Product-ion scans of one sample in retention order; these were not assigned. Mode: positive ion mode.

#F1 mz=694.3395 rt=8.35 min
{147.0743, 9};
{183.1429, 12};
{183.1529, 35};
{213.1193, 11};
{240.1028, 14};
{244.1257, 51};
{245.1102, 93};
{309.1586, 25};
{337.1453, 23};
{422.2369, 37};
{450.2268, 17};
{450.2439, 15};
{602.2051, 18};
{694.3447, 100}

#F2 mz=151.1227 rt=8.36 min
{53.0416, 9};
{77.0427, 2};
{80.0533, 8};
{91.0536, 2};
{94.0656, 32};
{95.0462, 4};
{108.0796, 2};
{121.0769, 13};
{123.0939, 3};
{135.0907, 66};
{136.0984, 100};
{151.1214, 96}

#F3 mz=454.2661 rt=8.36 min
{70.0674, 24};
{84.0437, 9};
{115.0855, 18};
{116.0687, 11};
{181.0966, 7};
{196.1458, 8};
{197.1303, 8};
{198.1241, 23};
{226.1176, 100};
{229.1421, 12};
{311.1599, 6};
{311.2109, 7};
{339.2005, 62};
{454.2619, 69}

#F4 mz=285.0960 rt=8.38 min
{77.0383, 6};
{115.0478, 3};
{121.0651, 7};
{137.0599, 6};
{149.0619, 10};
{151.0736, 7};
{161.0598, 100};
{175.0749, 14};
{179.0670, 12};
{179.0778, 7};
{195.0651, 3};
{203.0664, 5};
{205.0438, 7};
{221.0767, 4}

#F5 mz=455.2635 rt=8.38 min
{70.0667, 42};
{116.0691, 14};
{199.1006, 12};
{199.1167, 17};
{226.1130, 29};
{226.1279, 21};
{227.0985, 100};
{229.1559, 9};
{231.0970, 52};
{339.1982, 11};
{340.1818, 29};
{340.2054, 33};
{437.2108, 9};
{455.2621, 48}

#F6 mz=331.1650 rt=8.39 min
{70.0675, 24};
{91.0578, 13};
{98.9867, 17};
{135.0691, 63};
{147.0402, 14};
{153.1032, 24};
{160.1025, 23};
{188.1105, 28};
{206.1163, 100};
{221.1481, 17};
{239.1628, 22};
{243.9867, 9};
{244.1763, 9};
{331.1675, 79}

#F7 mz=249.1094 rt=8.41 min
{77.0434, 62};
{143.0687, 17};
{190.0483, 87};
{203.0883, 100};
{232.0858, 64}

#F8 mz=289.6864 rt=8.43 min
{55.0569, 12};
{69.0723, 12};
{70.0676, 96};
{86.0994, 55};
{93.0432, 7};
{110.0722, 77};
{127.0432, 11};
{156.0748, 100};
{169.1311, 16};
{197.1289, 28};
{198.0881, 38};
{202.0889, 14};
{251.1537, 22};
{269.1606, 61}

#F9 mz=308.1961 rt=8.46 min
{110.0992, 3};
{123.0908, 6};
{133.0823, 2};
{149.1053, 10};
{151.1195, 8};
{163.1210, 18};
{164.1365, 10};
{190.1160, 2};
{191.1202, 4};
{208.1436, 5};
{209.1319, 5};
{262.1899, 88};
{308.1957, 100}

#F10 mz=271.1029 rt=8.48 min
{128.0553, 17};
{139.0590, 22};
{140.0695, 26};
{152.0596, 36};
{156.0786, 22};
{165.0641, 43};
{181.0639, 19};
{181.0786, 24};
{182.0853, 100};
{183.0773, 25};
{211.0711, 15};
{225.1005, 53};
{253.0972, 31};
{271.1019, 21}

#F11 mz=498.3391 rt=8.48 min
{70.0665, 4};
{183.1448, 3};
{201.1227, 2};
{225.1712, 14};
{242.1951, 2};
{253.1705, 5};
{366.2519, 3};
{383.1871, 2};
{383.2603, 3};
{401.2666, 2};
{401.2879, 11};
{480.2301, 3};
{481.2942, 6};
{498.3408, 100}

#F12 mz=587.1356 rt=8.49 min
{362.1810, 5};
{459.2190, 11};
{479.0830, 4};
{497.0993, 10};
{503.1019, 4};
{509.1214, 4};
{527.1086, 7};
{533.0988, 5};
{542.2639, 7};
{551.1000, 4};
{551.1226, 6};
{569.1232, 45};
{570.2609, 5};
{587.1331, 100}

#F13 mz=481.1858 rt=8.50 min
{137.0596, 100};
{161.0638, 15};
{163.0718, 11};
{165.0672, 25};
{221.0580, 15};
{234.0585, 15};
{238.0851, 15};
{265.0876, 43};
{282.0844, 14};
{285.1132, 21};
{297.1119, 54};
{315.1228, 43};
{327.1263, 13};
{481.1826, 51}

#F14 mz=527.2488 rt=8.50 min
{70.0671, 18};
{86.0945, 12};
{155.0802, 18};
{169.0916, 7};
{187.1399, 18};
{224.0992, 12};
{279.1337, 100};
{325.1512, 19};
{408.1895, 11};
{410.1636, 8};
{444.1843, 8};
{472.1852, 20};
{517.2175, 12};
{527.2498, 20}

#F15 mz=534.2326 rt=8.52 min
{137.0596, 68};
{161.0569, 9};
{165.0682, 19};
{167.0735, 11};
{179.0690, 16};
{265.0857, 14};
{271.0956, 100};
{273.1095, 18};
{279.1283, 11};
{285.1054, 14};
{297.1102, 24};
{309.1011, 29};
{315.1242, 35};
{481.1686, 12}

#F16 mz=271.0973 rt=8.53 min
{128.0613, 46};
{141.0845, 18};
{151.0548, 25};
{152.0618, 35};
{152.0683, 23};
{153.0651, 53};
{163.0556, 19};
{165.0703, 100};
{181.0626, 40};
{182.0836, 75};
{183.0865, 45};
{211.0402, 16};
{225.1036, 17};
{227.0830, 22}

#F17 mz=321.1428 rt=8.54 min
{70.0682, 11};
{91.0520, 11};
{120.0789, 9};
{130.0646, 63};
{132.0824, 20};
{178.0880, 25};
{187.0863, 100};
{188.0669, 16};
{215.0810, 36};
{222.0749, 20};
{233.0902, 8};
{257.0867, 18};
{303.0927, 19};
{321.1405, 68}

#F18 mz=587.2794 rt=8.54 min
{249.0782, 2};
{316.1647, 7};
{344.1648, 2};
{362.1592, 6};
{459.2180, 23};
{461.0528, 2};
{479.0921, 3};
{497.1166, 6};
{527.1160, 4};
{542.2554, 16};
{551.0974, 3};
{569.1219, 26};
{570.2563, 2};
{587.2766, 100}

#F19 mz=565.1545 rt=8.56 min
{244.1285, 72};
{295.0588, 47};
{325.0686, 40};
{337.0688, 36};
{349.0680, 40};
{379.0824, 45};
{391.0779, 61};
{409.0922, 66};
{427.0991, 69};
{481.1122, 29};
{511.1207, 100};
{529.1324, 62};
{547.1409, 59};
{565.1506, 44}

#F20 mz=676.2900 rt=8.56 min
{130.0464, 24};
{207.1169, 26};
{217.0838, 26};
{227.1111, 36};
{234.1049, 50};
{235.1167, 34};
{245.1154, 49};
{296.1285, 46};
{432.1835, 31};
{443.1842, 47};
{443.2080, 32};
{512.2085, 20};
{530.2230, 100};
{658.3010, 46}

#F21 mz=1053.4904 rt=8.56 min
{389.1481, 3};
{472.1649, 2};
{472.1915, 2};
{543.2211, 2};
{561.2374, 8};
{644.2748, 2};
{704.3480, 2};
{757.3536, 3};
{775.3615, 13};
{775.3890, 2};
{821.3537, 2};
{839.3629, 18};
{1035.4805, 2};
{1053.4918, 100}

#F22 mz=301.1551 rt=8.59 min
{55.0551, 4};
{55.0607, 6};
{56.0522, 7};
{70.0664, 59};
{84.0824, 53};
{85.0461, 4};
{119.0462, 2};
{126.0912, 4};
{128.1047, 8};
{130.0860, 97};
{144.1016, 100};
{218.0861, 6};
{255.0800, 5};
{257.1737, 5}

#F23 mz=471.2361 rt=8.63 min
{70.0655, 28};
{72.0854, 5};
{84.0417, 6};
{173.0916, 7};
{226.1157, 10};
{227.0945, 8};
{245.1129, 100};
{246.1147, 70};
{247.1190, 69};
{296.2057, 5};
{318.1818, 9};
{320.1620, 14};
{345.1132, 5};
{453.1702, 8}

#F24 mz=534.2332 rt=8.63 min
{137.0592, 96};
{147.0436, 16};
{151.0786, 16};
{167.0677, 42};
{179.0727, 20};
{211.0719, 16};
{253.0969, 14};
{265.0903, 32};
{271.0980, 100};
{285.0988, 26};
{297.1134, 43};
{315.1211, 48};
{433.1571, 18};
{451.1656, 37}

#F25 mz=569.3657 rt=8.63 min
{70.0670, 12};
{72.0827, 8};
{86.0957, 10};
{185.1637, 33};
{187.1055, 100};
{213.1570, 87};
{258.1420, 29};
{284.1921, 10};
{312.2263, 62};
{355.2683, 21};
{357.2108, 7};
{383.2616, 98};
{549.2197, 13};
{569.3587, 76}

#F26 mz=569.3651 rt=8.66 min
{70.0666, 16};
{72.0821, 31};
{185.1658, 63};
{187.1072, 100};
{213.1566, 95};
{215.1388, 19};
{239.1494, 51};
{258.1460, 41};
{267.1971, 27};
{312.2295, 71};
{355.2701, 24};
{383.2524, 40};
{383.2707, 47};
{549.2191, 23}

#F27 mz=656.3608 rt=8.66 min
{86.0955, 11};
{143.1170, 9};
{171.1132, 7};
{209.0833, 6};
{242.1505, 32};
{245.1107, 36};
{284.1953, 29};
{301.2229, 9};
{355.1595, 13};
{373.1763, 6};
{384.2643, 6};
{412.2599, 37};
{564.2174, 10};
{656.3580, 100}

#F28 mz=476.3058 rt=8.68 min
{55.0573, 7};
{57.0370, 8};
{73.0660, 31};
{75.0461, 7};
{131.0686, 14};
{147.1006, 100};
{149.0804, 6};
{203.1265, 12};
{223.1228, 3};
{295.1758, 16};
{361.1649, 3};
{367.2085, 7};
{367.2415, 18};
{459.2757, 39}

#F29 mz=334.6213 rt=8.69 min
{70.0672, 54};
{84.0452, 25};
{116.0658, 35};
{120.0801, 51};
{167.0120, 60};
{215.0447, 31};
{217.0288, 26};
{228.1036, 32};
{250.0437, 34};
{278.0414, 42};
{289.0948, 36};
{301.0713, 31};
{301.0937, 37};
{312.1086, 100}

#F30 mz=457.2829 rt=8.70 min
{70.0667, 55};
{127.0889, 47};
{128.0907, 26};
{213.1204, 55};
{229.1527, 67};
{230.1538, 100};
{237.0941, 35};
{245.1354, 32};
{283.1093, 21};
{286.1672, 39};
{287.1761, 32};
{287.1900, 43};
{310.1003, 22};
{457.2852, 98}

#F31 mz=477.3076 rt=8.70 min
{56.0613, 16};
{72.0831, 18};
{73.0672, 53};
{75.0420, 21};
{146.0884, 26};
{147.0972, 100};
{147.1049, 65};
{148.1037, 69};
{243.0694, 25};
{301.1325, 37};
{368.2301, 72};
{459.2032, 46};
{460.2683, 23};
{460.2943, 69}

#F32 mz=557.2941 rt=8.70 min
{70.0666, 15};
{72.0825, 18};
{116.0650, 5};
{186.1275, 9};
{189.1211, 9};
{214.1186, 31};
{231.0953, 100};
{286.1664, 11};
{299.0984, 6};
{299.2196, 13};
{327.2089, 18};
{344.1787, 8};
{389.0841, 7};
{557.2880, 35}

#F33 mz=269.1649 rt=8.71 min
{77.0360, 4};
{79.0532, 4};
{109.0748, 9};
{121.0643, 5};
{121.0785, 14};
{122.0837, 15};
{125.0682, 4};
{149.1063, 73};
{150.0778, 19};
{177.0969, 5};
{178.1099, 83};
{181.0766, 6};
{181.1354, 6};
{269.1623, 100}

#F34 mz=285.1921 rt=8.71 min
{55.0557, 5};
{70.0669, 58};
{72.0828, 19};
{82.0681, 5};
{115.0847, 5};
{143.0777, 5};
{169.1317, 8};
{180.1038, 15};
{185.1030, 15};
{197.1285, 20};
{215.1407, 7};
{239.1496, 100};
{240.1568, 15};
{256.1738, 60}

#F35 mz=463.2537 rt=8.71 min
{70.0674, 22};
{84.0420, 6};
{120.0763, 7};
{120.0832, 18};
{166.0832, 7};
{176.1042, 14};
{181.0918, 5};
{215.1393, 100};
{221.1314, 13};
{223.1000, 16};
{249.1254, 11};
{342.0083, 7};
{445.1768, 10};
{445.2112, 14}

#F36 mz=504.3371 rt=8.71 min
{73.0658, 12};
{147.0997, 100};
{164.1171, 13};
{230.1520, 11};
{244.1237, 46};
{244.1349, 12};
{277.1758, 16};
{355.1916, 14};
{367.2423, 28};
{414.1345, 15};
{459.2742, 16};
{459.2969, 26};
{486.2530, 16};
{502.5810, 22}

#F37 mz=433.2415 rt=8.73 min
{70.0656, 100};
{169.1330, 77};
{193.0636, 18};
{197.1210, 36};
{198.1291, 14};
{203.1007, 94};
{203.1142, 14};
{226.1219, 22};
{228.1737, 15};
{249.1009, 20};
{310.2122, 23};
{354.1808, 27};
{415.2628, 26};
{433.2445, 40}

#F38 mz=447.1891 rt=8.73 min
{70.0687, 19};
{120.0802, 12};
{169.0906, 20};
{197.0808, 34};
{207.1107, 18};
{213.1248, 87};
{224.0959, 11};
{226.0957, 13};
{272.0910, 100};
{337.1764, 23};
{355.1718, 14};
{401.1662, 14};
{429.1027, 15};
{447.1928, 38}

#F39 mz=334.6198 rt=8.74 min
{70.0675, 65};
{84.0463, 53};
{116.0732, 52};
{120.0843, 70};
{139.9973, 59};
{167.0111, 75};
{177.0038, 35};
{223.0396, 30};
{250.0489, 99};
{278.0413, 51};
{299.0707, 30};
{301.0949, 30};
{312.1101, 100};
{316.0901, 31}

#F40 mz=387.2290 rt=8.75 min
{86.0935, 13};
{91.0531, 10};
{100.0741, 36};
{101.0851, 10};
{120.0785, 39};
{128.0705, 100};
{129.0735, 68};
{197.1266, 10};
{227.1360, 10};
{228.1417, 28};
{256.1421, 22};
{269.1260, 17};
{325.1351, 12};
{370.1586, 7}

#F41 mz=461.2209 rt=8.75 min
{70.0704, 61};
{86.0982, 48};
{175.1080, 68};
{201.0814, 49};
{213.1198, 100};
{243.1233, 80};
{253.1256, 41};
{267.1698, 56};
{312.1008, 45};
{312.1357, 45};
{329.1375, 62};
{330.1249, 93};
{347.0960, 80};
{364.2025, 65}

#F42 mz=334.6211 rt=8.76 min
{70.0675, 66};
{84.0452, 67};
{120.0801, 55};
{121.9896, 56};
{140.0031, 38};
{167.0100, 100};
{191.1117, 37};
{215.0520, 37};
{250.0471, 85};
{252.0655, 43};
{278.0433, 45};
{301.0927, 56};
{312.1079, 89};
{326.1115, 39}

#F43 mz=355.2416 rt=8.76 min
{70.0673, 45};
{73.0454, 39};
{167.0817, 32};
{203.0300, 18};
{211.1382, 36};
{212.1251, 100};
{219.0732, 25};
{239.1451, 51};
{256.1793, 40};
{263.0244, 27};
{267.0041, 58};
{273.1436, 21};
{309.1752, 95};
{319.1783, 45}

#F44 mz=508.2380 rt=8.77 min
{70.0661, 23};
{120.0881, 22};
{144.1012, 30};
{155.0841, 47};
{228.0918, 15};
{241.1557, 16};
{263.1320, 85};
{263.1447, 33};
{320.1504, 81};
{365.1603, 29};
{411.1732, 31};
{444.1594, 21};
{490.2425, 100};
{493.1786, 22}

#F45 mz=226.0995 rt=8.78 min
{68.0593, 4};
{70.0642, 7};
{78.0452, 3};
{126.0416, 4};
{127.0513, 40};
{128.0486, 20};
{153.0522, 20};
{154.0633, 71};
{179.0542, 4};
{181.0752, 100};
{193.9899, 3};
{194.0023, 5};
{196.0688, 7};
{226.1001, 2}

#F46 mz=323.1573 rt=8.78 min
{70.0704, 4};
{79.0589, 1};
{91.0537, 3};
{136.0727, 8};
{146.0825, 6};
{205.0954, 5};
{208.0090, 2};
{234.1203, 10};
{235.1060, 12};
{252.1197, 71};
{259.1638, 5};
{277.1666, 11};
{323.1544, 100}

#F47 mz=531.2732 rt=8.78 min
{70.0669, 4};
{112.0842, 2};
{181.0976, 2};
{240.1340, 2};
{240.1475, 5};
{241.1400, 2};
{252.1216, 2};
{263.1331, 2};
{264.0875, 2};
{264.1466, 5};
{268.1386, 10};
{269.1418, 10};
{384.2052, 12};
{531.2714, 100}

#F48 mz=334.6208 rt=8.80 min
{70.0668, 41};
{84.0452, 65};
{120.0803, 100};
{151.0216, 29};
{167.0099, 85};
{192.0687, 39};
{228.1026, 28};
{250.0496, 34};
{250.0585, 30};
{260.0331, 46};
{278.0457, 31};
{303.1161, 90};
{312.1023, 92};
{312.1222, 33}

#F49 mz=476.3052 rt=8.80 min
{55.0598, 29};
{73.0672, 31};
{75.0462, 7};
{130.0490, 12};
{131.0666, 10};
{147.1012, 100};
{203.1247, 8};
{215.1353, 28};
{221.1459, 12};
{251.0651, 11};
{295.1845, 12};
{372.1732, 10};
{382.1480, 7};
{459.2740, 69}

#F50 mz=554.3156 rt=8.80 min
{70.0683, 16};
{72.0835, 5};
{86.0976, 10};
{116.0731, 8};
{185.1679, 7};
{209.0921, 11};
{213.1228, 100};
{227.1024, 10};
{279.1344, 5};
{306.1421, 5};
{342.1601, 5};
{536.2362, 7};
{536.2754, 7};
{554.3174, 20}

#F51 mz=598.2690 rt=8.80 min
{70.0665, 11};
{86.1008, 4};
{181.0960, 4};
{229.1531, 11};
{231.0918, 6};
{245.1111, 100};
{354.1754, 7};
{358.1881, 7};
{374.1552, 3};
{455.2265, 3};
{580.2026, 6};
{580.2756, 4};
{580.3063, 3};
{598.2704, 22}

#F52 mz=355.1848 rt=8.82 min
{181.0794, 43};
{194.1206, 80};
{211.1402, 60};
{212.1284, 100};
{249.0843, 43};
{250.9666, 51};
{263.0312, 30};
{266.9989, 60};
{295.0877, 75};
{309.1763, 64};
{319.1533, 41};
{319.1841, 33};
{337.1286, 67};
{355.1834, 86}

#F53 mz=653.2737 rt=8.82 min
{262.0845, 3};
{267.1107, 2};
{280.0907, 4};
{362.1382, 2};
{370.0538, 2};
{381.1558, 3};
{382.1524, 5};
{410.1382, 2};
{524.1940, 3};
{525.2125, 10};
{608.2438, 15};
{636.2206, 2};
{636.2446, 4};
{653.2640, 100}

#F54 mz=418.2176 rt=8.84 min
{70.0654, 17};
{72.0837, 13};
{86.0940, 19};
{100.0739, 19};
{110.0656, 24};
{128.0688, 86};
{144.1017, 100};
{183.1103, 33};
{211.1481, 15};
{229.1203, 48};
{273.1368, 8};
{273.1472, 17};
{303.1331, 13};
{400.1436, 20}

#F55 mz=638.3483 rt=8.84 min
{171.1121, 9};
{213.1257, 32};
{293.1043, 6};
{327.1629, 10};
{352.2012, 9};
{352.2198, 6};
{382.1263, 9};
{409.2039, 7};
{410.0917, 12};
{426.2330, 30};
{506.2533, 6};
{523.2714, 5};
{620.2468, 11};
{638.3496, 100}

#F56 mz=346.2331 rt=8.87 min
{56.0528, 3};
{74.0613, 7};
{84.0428, 3};
{86.0971, 16};
{101.0739, 7};
{142.1212, 8};
{143.1185, 6};
{186.0908, 6};
{187.1439, 100};
{213.0979, 5};
{214.1054, 5};
{215.1377, 13};
{241.0990, 4};
{284.1150, 3}

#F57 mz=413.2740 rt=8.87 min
{70.0669, 76};
{72.0823, 39};
{169.1342, 100};
{171.1484, 75};
{183.1479, 82};
{197.1292, 77};
{199.1442, 99};
{211.1380, 50};
{215.1358, 49};
{217.1521, 28};
{298.2025, 26};
{314.2132, 52};
{367.1089, 29};
{413.2799, 78}

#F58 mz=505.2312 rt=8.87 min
{84.9584, 7};
{249.0878, 36};
{259.0844, 3};
{267.0977, 9};
{277.0872, 4};
{295.0952, 100};
{313.0989, 9};
{505.2385, 17}

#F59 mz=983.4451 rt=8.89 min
{354.1710, 5};
{372.1835, 8};
{372.2003, 7};
{465.2112, 6};
{563.0807, 4};
{643.1707, 4};
{644.2592, 10};
{712.3112, 4};
{733.2847, 4};
{740.2984, 14};
{740.3485, 13};
{773.2341, 4};
{831.3299, 4};
{983.4541, 100}

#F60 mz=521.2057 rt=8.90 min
{169.0056, 15};
{208.9945, 9};
{211.1398, 15};
{223.0728, 9};
{263.1391, 15};
{267.0757, 59};
{311.0639, 100};
{329.0837, 11};
{437.2453, 11};
{449.2362, 22};
{467.2375, 10};
{475.1879, 66};
{475.2034, 63};
{503.2185, 16}

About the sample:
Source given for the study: vinegar
MS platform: Agilent 5977B,  TripleTOF5600
Material: commercial vinegar
Data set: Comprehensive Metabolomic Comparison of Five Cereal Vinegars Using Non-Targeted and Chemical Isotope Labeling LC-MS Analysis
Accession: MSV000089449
